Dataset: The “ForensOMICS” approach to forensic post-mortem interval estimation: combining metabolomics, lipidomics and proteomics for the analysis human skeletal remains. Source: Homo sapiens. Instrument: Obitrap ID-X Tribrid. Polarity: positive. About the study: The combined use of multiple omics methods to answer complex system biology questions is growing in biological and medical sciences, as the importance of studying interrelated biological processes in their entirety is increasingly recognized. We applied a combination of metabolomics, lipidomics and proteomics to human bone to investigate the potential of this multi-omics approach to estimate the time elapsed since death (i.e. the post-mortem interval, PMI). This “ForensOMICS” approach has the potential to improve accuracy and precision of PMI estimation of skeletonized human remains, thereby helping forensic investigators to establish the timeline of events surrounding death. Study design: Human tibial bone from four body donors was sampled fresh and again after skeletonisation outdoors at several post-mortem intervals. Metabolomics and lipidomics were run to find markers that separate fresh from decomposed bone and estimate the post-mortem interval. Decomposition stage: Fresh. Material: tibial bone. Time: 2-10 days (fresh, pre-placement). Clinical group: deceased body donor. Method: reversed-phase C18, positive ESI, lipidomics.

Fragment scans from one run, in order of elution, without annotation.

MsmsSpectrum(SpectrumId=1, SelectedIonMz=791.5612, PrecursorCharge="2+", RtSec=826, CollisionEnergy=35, Mz=np.array([133.0860, 139.3336, 150.9638, 155.0990, 155.4400, 157.1393, 161.1183, 173.4558, 173.4653, 177.1123, 178.1165, 221.1382, 291.5660, 309.1930, 341.3424, 385.3714, 540.2808, 603.7684, 791.5646, 799.7565, 845.1851]), intensity=np.array([100, 6, 8, 7, 7, 8, 10, 72, 36, 46, 12, 9, 10, 10, 14, 16, 10, 10, 24, 11, 11]))

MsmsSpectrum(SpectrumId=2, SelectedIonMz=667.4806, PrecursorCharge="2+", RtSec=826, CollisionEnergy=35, Mz=np.array([131.0703, 133.0861, 134.0897, 135.2605, 136.8381, 148.6903, 153.8698, 157.7999, 173.4550, 173.4646, 175.0967, 177.1123, 199.1256, 202.6007, 207.6384, 213.1043, 221.1387, 229.6524, 269.2843, 283.1757, 304.2400, 309.1908, 313.3104, 327.2038, 348.8834, 353.2180, 357.3367, 428.6351, 667.4765, 717.4829, 828.5188, 916.5679, 1052.7661, 1096.7814, 1141.8221, 1185.8457]), intensity=np.array([11, 100, 8, 5, 5, 5, 5, 5, 32, 24, 8, 42, 16, 5, 6, 6, 32, 9, 6, 8, 6, 9, 13, 7, 6, 16, 14, 6, 10, 8, 8, 9, 12, 9, 8, 7]))

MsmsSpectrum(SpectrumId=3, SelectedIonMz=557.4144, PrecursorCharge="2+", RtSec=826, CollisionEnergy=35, Mz=np.array([117.0910, 124.0810, 131.0705, 133.0861, 137.0440, 147.3284, 147.3375, 147.3470, 147.3567, 147.3674, 147.3777, 147.3854, 165.0923, 173.4543, 173.4639, 177.1124, 199.1256, 221.1389, 243.1520, 313.3106, 346.6986, 353.2187, 372.2336, 397.2418, 399.5469, 428.2627, 460.7823, 499.3670, 608.3823, 679.4113, 696.4379, 723.4420, 738.2109, 776.2173, 776.2947, 876.6675]), intensity=np.array([11, 5, 6, 100, 5, 6, 7, 7, 18, 9, 8, 6, 6, 18, 24, 42, 23, 15, 10, 12, 6, 7, 16, 8, 7, 16, 6, 7, 8, 11, 10, 10, 6, 7, 7, 13]))

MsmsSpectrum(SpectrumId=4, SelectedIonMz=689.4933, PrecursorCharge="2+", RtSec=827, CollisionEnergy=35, Mz=np.array([127.8949, 128.8871, 132.6876, 133.0861, 134.0897, 136.0133, 171.7242, 173.4607, 174.4409, 177.1124, 183.5840, 199.2175, 209.8238, 221.1394, 238.9098, 238.9411, 270.2903, 313.3106, 353.2175, 357.3367, 443.4611, 475.7107, 544.4705, 568.0430, 571.7569, 639.5980, 680.9790, 748.5828, 1129.5111, 1307.7245]), intensity=np.array([5, 7, 5, 97, 8, 6, 8, 100, 7, 38, 7, 7, 7, 10, 7, 7, 8, 11, 8, 12, 8, 7, 7, 8, 8, 7, 10, 9, 8, 10]))

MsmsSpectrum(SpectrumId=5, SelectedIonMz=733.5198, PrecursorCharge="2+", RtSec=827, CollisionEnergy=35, Mz=np.array([133.0861, 134.0894, 149.0923, 150.4274, 161.1168, 163.6698, 173.4571, 173.4668, 177.1126, 178.3973, 188.0704, 221.1391, 243.3188, 309.1916, 313.3111, 432.2139, 499.7974, 685.1292, 902.2459, 1189.6091]), intensity=np.array([100, 9, 6, 6, 7, 7, 89, 18, 36, 9, 8, 14, 8, 10, 10, 8, 9, 9, 10, 10]))

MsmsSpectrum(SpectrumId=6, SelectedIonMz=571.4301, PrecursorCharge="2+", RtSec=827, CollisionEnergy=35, Mz=np.array([109.4226, 112.5135, 117.0912, 117.3112, 118.3252, 118.3381, 124.3002, 127.7272, 131.0702, 133.0861, 155.5098, 173.4542, 173.4637, 177.1125, 188.5750, 221.1388, 265.1642, 274.4848, 309.1933, 315.1783, 336.5016, 341.3426, 428.2605, 554.4294, 608.3865, 614.5484, 814.5537, 992.7551]), intensity=np.array([7, 7, 15, 7, 7, 7, 7, 7, 9, 100, 8, 30, 58, 54, 9, 25, 14, 10, 14, 10, 12, 16, 14, 12, 13, 12, 11, 12]))

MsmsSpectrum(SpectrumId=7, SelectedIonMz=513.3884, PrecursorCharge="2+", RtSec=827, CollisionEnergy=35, Mz=np.array([108.8154, 117.0913, 126.2549, 126.8226, 126.8783, 127.5955, 132.8228, 133.0861, 134.0895, 136.8828, 139.4686, 141.6215, 141.6907, 147.3035, 155.0995, 173.4607, 175.0968, 177.1124, 199.1262, 221.1385, 221.6409, 239.1486, 243.1523, 285.8445, 296.7402, 322.6799, 327.2017, 328.2056, 384.2378, 384.7384, 392.7509, 433.9641, 503.3076, 547.3342, 591.3602, 635.3841]), intensity=np.array([4, 6, 5, 4, 5, 5, 5, 86, 6, 4, 6, 5, 5, 5, 8, 100, 6, 46, 10, 15, 6, 8, 6, 6, 7, 8, 11, 8, 15, 10, 7, 7, 8, 10, 10, 9]))

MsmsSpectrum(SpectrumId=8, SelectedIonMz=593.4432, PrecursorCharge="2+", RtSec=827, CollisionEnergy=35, Mz=np.array([111.3673, 117.0911, 120.2456, 125.0398, 131.0708, 133.0861, 134.0894, 137.2206, 140.5065, 146.0938, 172.8224, 173.4565, 173.4657, 177.1123, 184.0880, 187.1201, 199.1262, 219.1224, 219.7785, 221.1388, 262.1722, 265.1653, 283.1757, 333.5174, 341.3414, 353.2185, 450.2777, 450.7766, 494.8806, 584.9308, 635.3864, 829.5209]), intensity=np.array([5, 17, 6, 5, 9, 100, 7, 5, 6, 7, 6, 59, 17, 50, 7, 7, 16, 7, 7, 35, 7, 14, 16, 8, 13, 8, 14, 10, 8, 13, 11, 9]))

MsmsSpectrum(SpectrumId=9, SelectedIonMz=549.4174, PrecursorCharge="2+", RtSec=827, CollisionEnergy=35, Mz=np.array([117.0910, 131.0707, 133.0860, 149.0597, 152.2882, 156.1792, 173.4566, 173.4657, 177.1123, 193.5508, 198.6434, 199.1255, 221.1386, 235.6893, 243.1520, 265.1656, 297.7786, 309.1919, 361.3601, 361.6839, 406.2501, 406.7537, 417.8193, 449.1811, 508.0128, 541.3997, 547.3367, 591.3577, 635.3857, 679.4104, 698.9847, 723.4420, 740.4623, 842.3535, 860.6541, 1065.1725]), intensity=np.array([9, 6, 100, 6, 5, 5, 53, 15, 67, 5, 5, 11, 25, 5, 6, 8, 6, 11, 6, 6, 17, 10, 6, 7, 6, 8, 9, 8, 7, 13, 7, 6, 11, 7, 7, 7]))

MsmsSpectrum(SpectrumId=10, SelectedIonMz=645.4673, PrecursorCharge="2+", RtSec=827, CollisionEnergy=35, Mz=np.array([117.0912, 121.9001, 132.5933, 133.0861, 134.0894, 142.6121, 162.9663, 163.7351, 168.9257, 173.4542, 173.4636, 177.1126, 199.1258, 221.1387, 224.8823, 309.1906, 313.3098, 357.3378, 431.2346, 437.8847, 586.2758, 696.6178, 717.3506, 767.4651, 828.5186, 990.5993]), intensity=np.array([8, 5, 5, 100, 9, 5, 5, 6, 6, 25, 45, 46, 18, 23, 6, 8, 11, 11, 9, 7, 8, 7, 8, 8, 9, 7]))

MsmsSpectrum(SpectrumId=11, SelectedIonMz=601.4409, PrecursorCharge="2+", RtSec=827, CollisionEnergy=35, Mz=np.array([117.0912, 119.3614, 131.0704, 133.0860, 149.1811, 161.1179, 173.4597, 177.1124, 183.3282, 183.4323, 194.9460, 195.1805, 196.5574, 199.1255, 221.1387, 243.1525, 265.1653, 283.1776, 309.1929, 313.3104, 357.3377, 367.9760, 396.0744, 414.7545, 416.2589, 531.0576, 592.9256, 609.5596, 679.4105, 768.4617, 784.4888, 785.4915, 887.1227, 920.6856, 1130.6958, 1137.5057]), intensity=np.array([11, 4, 6, 100, 5, 7, 98, 60, 5, 6, 6, 5, 5, 18, 39, 6, 7, 6, 8, 15, 6, 6, 7, 6, 11, 7, 10, 7, 10, 7, 12, 7, 7, 7, 8, 7]))

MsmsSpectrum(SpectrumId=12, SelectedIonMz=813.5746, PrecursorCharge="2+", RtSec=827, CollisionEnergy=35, Mz=np.array([147.3024, 147.3406, 147.3493, 147.3602, 147.3701, 147.3791, 173.4552, 173.4644, 177.1124, 199.1260, 207.0659, 209.5857, 221.1389, 251.6652, 259.8370, 265.1656, 283.1758, 297.4005, 309.1916, 341.3425, 353.2173, 385.3696, 395.6786, 568.1215, 625.2062, 805.5665, 813.5784, 916.5682, 960.6033, 1048.6490, 1269.7590, 1306.5813, 1433.0076]), intensity=np.array([16, 17, 22, 40, 18, 18, 55, 40, 100, 18, 14, 13, 68, 18, 16, 27, 19, 16, 22, 51, 19, 31, 14, 16, 16, 18, 32, 19, 16, 22, 21, 18, 18]))

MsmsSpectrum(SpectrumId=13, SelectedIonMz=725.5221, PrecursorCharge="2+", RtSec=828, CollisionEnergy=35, Mz=np.array([131.0703, 133.0861, 148.6466, 148.9226, 173.4532, 173.4626, 177.1124, 217.1919, 221.1384, 230.6939, 251.6653, 314.9641, 341.3416, 397.2444, 482.6710, 591.3638, 725.5229, 872.5458, 1020.8762, 1036.7775]), intensity=np.array([8, 100, 6, 7, 25, 91, 49, 9, 19, 10, 10, 8, 15, 13, 10, 10, 22, 16, 10, 14]))

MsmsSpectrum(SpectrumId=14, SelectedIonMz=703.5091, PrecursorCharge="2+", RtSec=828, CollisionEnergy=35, Mz=np.array([125.2976, 126.3683, 132.9605, 133.0861, 150.1249, 150.2934, 150.9516, 155.0994, 173.4545, 173.4641, 177.1124, 184.0738, 189.1666, 192.1994, 199.1252, 221.1386, 221.6403, 265.1673, 279.8232, 282.2994, 297.3153, 309.1924, 328.4177, 341.3425, 353.2199, 354.2216, 397.2455, 399.8704, 488.0173, 580.0036, 627.7535, 632.8612, 703.5060, 811.3055, 1124.8330, 1168.8528]), intensity=np.array([4, 4, 5, 100, 5, 5, 5, 5, 33, 42, 50, 13, 6, 5, 12, 26, 6, 6, 5, 6, 6, 11, 7, 11, 8, 6, 12, 6, 7, 6, 6, 6, 12, 6, 11, 11]))

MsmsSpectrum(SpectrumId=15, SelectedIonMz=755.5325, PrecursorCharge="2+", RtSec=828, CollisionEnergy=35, Mz=np.array([133.0860, 141.6637, 141.7360, 142.4760, 142.7432, 147.3365, 147.3469, 147.3563, 147.3664, 147.3760, 147.4034, 155.0792, 155.0990, 173.4550, 173.4646, 176.5457, 177.1124, 199.1257, 221.1386, 243.1520, 265.1647, 309.1917, 313.3097, 394.9563, 397.2461, 525.0845, 593.5079, 747.0197, 800.3276, 867.3976, 1004.6221, 1140.8209, 1201.7897, 1233.4729, 1316.9384, 1328.3325]), intensity=np.array([100, 7, 5, 5, 6, 9, 9, 22, 9, 8, 5, 6, 7, 25, 25, 6, 44, 9, 31, 7, 9, 13, 12, 7, 7, 7, 7, 9, 9, 9, 9, 9, 8, 9, 9, 7]))

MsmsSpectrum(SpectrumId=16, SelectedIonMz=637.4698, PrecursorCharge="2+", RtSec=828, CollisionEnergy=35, Mz=np.array([117.0911, 133.0860, 173.4596, 175.0963, 177.1124, 177.6144, 199.1261, 221.1387, 229.6522, 243.1514, 251.6645, 283.1759, 309.1915, 341.3422, 353.2158, 385.3694, 397.2444, 463.0410, 503.3123, 529.1358, 538.6981, 679.4108, 696.4386, 723.4384, 740.4675, 767.4647, 784.4933, 828.5179, 872.5418, 916.5688, 948.7268, 992.7502, 993.7495, 1036.7716, 1043.8010, 1124.8195]), intensity=np.array([15, 100, 59, 8, 58, 6, 10, 34, 8, 6, 8, 8, 8, 19, 6, 12, 12, 5, 5, 5, 5, 8, 7, 8, 7, 11, 12, 9, 6, 9, 11, 10, 10, 10, 5, 8]))

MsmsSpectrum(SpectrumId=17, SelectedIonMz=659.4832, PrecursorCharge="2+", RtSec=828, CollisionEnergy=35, Mz=np.array([117.0910, 131.0705, 133.0860, 144.7467, 151.9491, 155.0989, 173.4603, 177.1123, 187.2107, 189.4973, 199.1259, 207.1050, 221.1386, 224.1803, 229.6525, 241.8266, 243.1523, 246.4711, 283.1753, 309.1917, 337.9348, 341.3419, 353.2172, 357.9463, 358.6216, 385.3675, 394.2884, 402.7954, 696.4363, 740.4623, 784.4894, 816.6290, 828.5154, 829.5187, 1081.7906, 1124.8312]), intensity=np.array([15, 6, 100, 4, 4, 4, 72, 43, 4, 5, 17, 5, 20, 6, 5, 5, 8, 4, 9, 9, 5, 15, 7, 6, 6, 13, 5, 5, 9, 11, 7, 6, 10, 8, 7, 7]))

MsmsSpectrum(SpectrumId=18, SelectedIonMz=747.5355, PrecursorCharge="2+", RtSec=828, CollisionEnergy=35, Mz=np.array([127.4465, 131.0707, 133.0860, 134.0894, 161.1177, 167.9760, 173.4592, 176.8415, 177.1123, 179.9951, 192.2953, 199.1259, 201.9445, 221.1387, 228.4294, 243.1529, 297.3150, 309.1907, 341.3431, 353.2191, 355.7960, 385.3698, 484.9107, 514.2119, 516.1240, 582.5345, 739.0231, 747.5347, 872.5402, 960.6025, 1048.6321, 1168.8535, 1212.8785, 1440.6931]), intensity=np.array([3, 8, 100, 6, 5, 4, 48, 3, 42, 4, 4, 7, 4, 20, 4, 7, 5, 5, 13, 7, 5, 9, 5, 5, 4, 5, 7, 11, 6, 5, 5, 6, 8, 5]))

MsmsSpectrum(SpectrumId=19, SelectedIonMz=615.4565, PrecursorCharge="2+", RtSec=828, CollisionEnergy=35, Mz=np.array([117.0912, 133.0860, 134.0894, 155.0992, 173.4581, 177.1124, 199.1257, 221.1387, 221.6408, 229.6519, 243.1509, 256.7448, 265.1656, 283.1760, 309.1915, 341.3397, 353.2180, 385.3696, 397.2426, 472.2887, 474.0262, 481.3064, 598.4620, 679.4164, 723.4388, 740.4655, 784.4974, 811.4870, 828.5213, 899.8835, 948.7109, 949.7177, 992.7496, 1036.7633, 1042.1714, 1086.6321]), intensity=np.array([11, 100, 7, 11, 64, 52, 16, 31, 6, 7, 7, 6, 10, 7, 6, 10, 7, 8, 12, 9, 8, 7, 10, 6, 8, 11, 9, 11, 8, 6, 7, 7, 8, 10, 6, 7]))

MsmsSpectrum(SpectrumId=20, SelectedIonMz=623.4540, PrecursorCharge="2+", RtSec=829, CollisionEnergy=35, Mz=np.array([117.0911, 133.0860, 135.6690, 147.3440, 147.3538, 147.3646, 147.3742, 147.4027, 147.4922, 161.0807, 168.1072, 173.4607, 175.0965, 177.1123, 199.1255, 204.0262, 221.1387, 227.2115, 235.1018, 243.1524, 269.2853, 284.4174, 309.1920, 313.3109, 353.2173, 357.3367, 366.8736, 453.7433, 615.4418, 632.6332, 740.4696, 784.4915, 828.5231, 872.5485, 1008.7427, 1201.2563]), intensity=np.array([15, 100, 5, 11, 17, 16, 8, 5, 5, 6, 5, 40, 9, 42, 15, 5, 33, 5, 5, 11, 7, 6, 9, 15, 12, 8, 6, 6, 6, 7, 7, 15, 6, 8, 10, 6]))

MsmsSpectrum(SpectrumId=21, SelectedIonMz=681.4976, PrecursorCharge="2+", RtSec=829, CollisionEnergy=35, Mz=np.array([131.0706, 133.0860, 133.8111, 134.1301, 135.2909, 140.1895, 147.7275, 150.9645, 155.0629, 173.4586, 176.2658, 177.1123, 199.1253, 221.1385, 243.1515, 261.5023, 265.1653, 266.1467, 283.1759, 327.2010, 329.6922, 341.3426, 354.5362, 363.4857, 385.3690, 440.9255, 441.2724, 501.1628, 557.1030, 664.4554, 784.4886, 812.4984, 824.7345, 1124.8284]), intensity=np.array([6, 100, 5, 5, 5, 5, 5, 7, 6, 98, 7, 52, 13, 24, 8, 7, 9, 7, 10, 8, 8, 13, 8, 7, 17, 8, 8, 8, 8, 14, 10, 8, 7, 9]))

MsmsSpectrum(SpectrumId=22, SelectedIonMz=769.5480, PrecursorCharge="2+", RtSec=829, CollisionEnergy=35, Mz=np.array([133.0861, 138.5975, 150.5661, 153.7942, 173.4568, 173.4667, 175.0962, 177.1124, 177.1842, 182.2251, 196.3497, 197.8228, 199.1256, 221.1394, 252.7237, 265.2555, 341.3434, 361.8910, 511.9672, 680.9867, 769.5473, 772.6863]), intensity=np.array([100, 7, 6, 7, 87, 17, 7, 47, 6, 9, 8, 7, 17, 23, 7, 7, 13, 9, 10, 9, 17, 9]))

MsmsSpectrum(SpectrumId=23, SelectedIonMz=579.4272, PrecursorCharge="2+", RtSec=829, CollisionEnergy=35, Mz=np.array([117.0912, 122.1943, 133.0860, 138.6253, 142.4842, 142.4921, 147.3350, 147.3445, 147.3528, 147.3639, 147.3746, 147.3840, 173.4580, 174.0508, 177.1123, 186.1330, 188.3145, 197.3329, 199.1250, 216.9544, 221.1381, 239.4027, 258.5577, 281.7797, 400.7298, 698.9661, 723.4417, 740.4624, 828.5194]), intensity=np.array([14, 5, 100, 6, 6, 6, 5, 10, 21, 16, 11, 7, 54, 6, 27, 6, 7, 8, 11, 7, 18, 8, 7, 7, 7, 8, 8, 10, 14]))

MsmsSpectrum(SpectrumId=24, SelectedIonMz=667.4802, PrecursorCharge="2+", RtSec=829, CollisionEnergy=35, Mz=np.array([133.0861, 146.0942, 173.4599, 175.0965, 177.1124, 199.1255, 221.1388, 229.6519, 243.1524, 283.1765, 309.1921, 313.3109, 314.3149, 327.2024, 342.2793, 353.2183, 357.3380, 397.2446, 398.6183, 441.2701, 546.8406, 631.2837, 659.4699, 667.4761, 693.5215, 784.4905, 811.4949, 826.5940, 960.5934, 961.5948, 1009.7609, 1096.7891, 1097.7993, 1123.3729, 1140.8101, 1141.8164]), intensity=np.array([100, 6, 86, 7, 55, 15, 34, 10, 9, 11, 10, 19, 6, 7, 6, 11, 11, 10, 6, 7, 10, 7, 10, 7, 6, 10, 7, 6, 8, 7, 7, 9, 11, 7, 7, 8]))

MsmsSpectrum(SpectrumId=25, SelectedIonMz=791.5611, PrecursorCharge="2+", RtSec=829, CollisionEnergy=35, Mz=np.array([133.0860, 133.3877, 151.5900, 160.3459, 160.5259, 173.4561, 173.4654, 177.1124, 192.6365, 195.3778, 199.1260, 221.1390, 228.0786, 234.5070, 246.2424, 251.6640, 254.8573, 255.0629, 265.1654, 265.2112, 341.3422, 353.2177, 791.5594, 860.1943, 913.6021, 951.5870, 1293.3400, 1579.3527]), intensity=np.array([100, 7, 8, 9, 9, 96, 37, 49, 9, 10, 26, 31, 12, 11, 10, 11, 10, 10, 14, 9, 13, 12, 19, 12, 11, 13, 15, 13]))

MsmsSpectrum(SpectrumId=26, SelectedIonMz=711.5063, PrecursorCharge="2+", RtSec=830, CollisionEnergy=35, Mz=np.array([131.0705, 133.0860, 142.9587, 147.3259, 147.3359, 147.3458, 147.3558, 147.3655, 147.3752, 153.5372, 172.4375, 173.4598, 175.0971, 177.1125, 221.1388, 229.6525, 243.1512, 265.1645, 313.3107, 353.2168, 357.3374, 478.0861, 603.2992, 711.5056, 828.5176, 845.3559, 872.5413, 916.5627, 1140.8160, 1184.8508, 1284.9033, 1364.2106]), intensity=np.array([6, 100, 5, 5, 4, 10, 18, 11, 9, 5, 5, 43, 8, 56, 20, 7, 12, 11, 12, 11, 13, 6, 6, 8, 9, 6, 7, 7, 10, 8, 6, 7]))

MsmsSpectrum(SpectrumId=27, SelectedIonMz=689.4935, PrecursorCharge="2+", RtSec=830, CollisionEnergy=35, Mz=np.array([131.0702, 133.0860, 173.4542, 173.4636, 177.1124, 199.1254, 218.9812, 221.1387, 226.7821, 232.0212, 247.7279, 251.6655, 269.2859, 282.1924, 309.1928, 313.3107, 357.3371, 362.5724, 398.6885, 473.5850, 533.4353, 637.4410, 680.9802, 681.4813, 715.2835, 913.5449, 947.1565, 972.0656, 977.1898, 1005.6165, 1049.2853, 1082.3026, 1112.5693, 1184.8431, 1224.1095, 1305.7051]), intensity=np.array([10, 100, 38, 60, 59, 20, 6, 20, 6, 6, 7, 9, 9, 7, 8, 13, 9, 6, 7, 7, 8, 7, 12, 10, 9, 9, 8, 7, 8, 8, 8, 7, 8, 8, 10, 8]))

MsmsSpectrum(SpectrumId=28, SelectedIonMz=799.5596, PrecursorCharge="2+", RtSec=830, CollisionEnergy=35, Mz=np.array([133.0860, 134.0834, 134.0894, 144.2543, 150.4616, 151.1299, 173.4525, 173.4620, 177.1123, 221.1386, 229.8636, 242.6235, 283.1761, 313.3108, 331.2754, 345.9324, 357.3372, 612.9079, 618.0875, 767.3775, 783.7585, 799.5572, 801.6356, 1097.7925, 1361.9553]), intensity=np.array([99, 5, 6, 7, 6, 7, 18, 100, 43, 29, 8, 8, 10, 18, 9, 9, 8, 10, 9, 9, 8, 26, 8, 9, 14]))

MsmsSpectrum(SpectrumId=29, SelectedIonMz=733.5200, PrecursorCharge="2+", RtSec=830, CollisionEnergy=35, Mz=np.array([131.0704, 133.0860, 155.0997, 173.4571, 173.4666, 175.0963, 177.1123, 199.1252, 221.1387, 229.6514, 243.1523, 265.1644, 269.2849, 309.1906, 313.3099, 353.2174, 357.3380, 716.1182, 725.0092, 803.7084, 838.4929, 840.1428, 872.5423, 899.5408, 916.5639, 920.6248, 961.5979, 1004.6168, 1049.6517, 1052.7689, 1140.8292, 1141.8280, 1184.8511, 1198.2222, 1246.3252, 1273.8972]), intensity=np.array([8, 100, 9, 72, 14, 8, 56, 12, 33, 9, 7, 8, 7, 11, 18, 9, 13, 7, 7, 7, 7, 7, 7, 7, 11, 8, 9, 9, 8, 11, 10, 8, 8, 7, 8, 8]))

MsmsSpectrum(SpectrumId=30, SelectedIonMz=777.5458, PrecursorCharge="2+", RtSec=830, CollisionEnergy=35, Mz=np.array([131.0704, 131.7815, 133.0860, 144.6558, 161.1171, 173.4608, 175.0966, 177.1123, 178.2827, 182.0163, 194.0312, 199.1257, 207.6383, 221.1384, 225.2567, 229.0786, 243.1514, 244.0569, 251.6653, 283.1755, 309.1920, 313.3108, 357.3358, 386.9612, 769.5309, 819.6620, 972.2269, 1004.6259, 1031.6324, 1184.8553, 1200.0884, 1360.9465]), intensity=np.array([10, 6, 100, 7, 6, 80, 12, 60, 8, 7, 7, 19, 14, 22, 8, 8, 8, 8, 10, 9, 11, 21, 12, 9, 15, 11, 9, 10, 10, 12, 10, 12]))
